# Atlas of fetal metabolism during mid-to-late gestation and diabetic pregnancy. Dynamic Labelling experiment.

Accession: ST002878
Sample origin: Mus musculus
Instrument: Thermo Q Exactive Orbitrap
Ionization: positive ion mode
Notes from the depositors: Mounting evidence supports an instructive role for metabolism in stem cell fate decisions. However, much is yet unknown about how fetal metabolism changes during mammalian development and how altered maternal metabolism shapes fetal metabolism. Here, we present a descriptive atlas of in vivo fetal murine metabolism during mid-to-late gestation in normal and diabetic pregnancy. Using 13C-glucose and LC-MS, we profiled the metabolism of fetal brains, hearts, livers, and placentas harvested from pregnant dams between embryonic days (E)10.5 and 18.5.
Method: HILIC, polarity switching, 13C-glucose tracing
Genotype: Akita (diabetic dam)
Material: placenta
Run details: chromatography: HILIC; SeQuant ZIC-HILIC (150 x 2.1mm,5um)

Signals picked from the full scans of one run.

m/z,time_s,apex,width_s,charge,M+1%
83.086,1264,3.3e3,52,-,-
313.933,1264,3.2e3,32,-,-
454.855,1268,6.4e3,166,-,-
186.045,1268,5.7e3,293,-,-
121.027,1268,5.1e3,309,-,-
169.133,1268,4.7e3,46,-,-
367.910,1268,4.3e3,49,-,-
166.086,1268,3.4e3,78,-,-
455.909,1268,3.2e3,29,-,-
174.984,1271,1.2e4,309,-,-
199.980,1271,1.2e4,293,-,-
234.967,1271,1.0e4,224,-,-
353.933,1271,4.6e3,94,-,-
213.123,1271,3.5e3,26,-,-
197.016,1274,6.9e4,349,-,-
145.018,1274,6.5e4,300,-,-
78.013,1274,1.5e4,247,-,-
277.957,1274,9.8e3,280,-,-
572.825,1274,9.1e3,306,-,-
234.951,1274,8.0e3,257,-,-
176.091,1274,5.1e3,247,-,-
379.899,1274,5.0e3,320,-,-
316.912,1274,4.8e3,134,-,-
223.980,1274,4.7e3,283,-,-
198.123,1274,3.9e3,39,-,-
177.127,1274,3.7e3,46,-,-
160.967,1274,3.6e3,150,-,-
299.257,1274,3.6e3,23,-,-
150.091,1274,3.2e3,29,-,-
293.097,1274,3.0e3,36,-,-
256.983,1277,2.4e4,373,-,-
545.997,1277,7.5e3,393,-,-
810.739,1277,7.3e3,250,-,-
216.953,1277,6.9e3,172,-,-
166.107,1277,6.4e3,772,-,-
368.894,1277,5.9e3,94,-,-
99.044,1277,5.5e3,280,-,-
394.875,1277,5.3e3,383,-,-
225.123,1277,5.0e3,402,-,-
165.091,1277,4.6e3,352,-,-
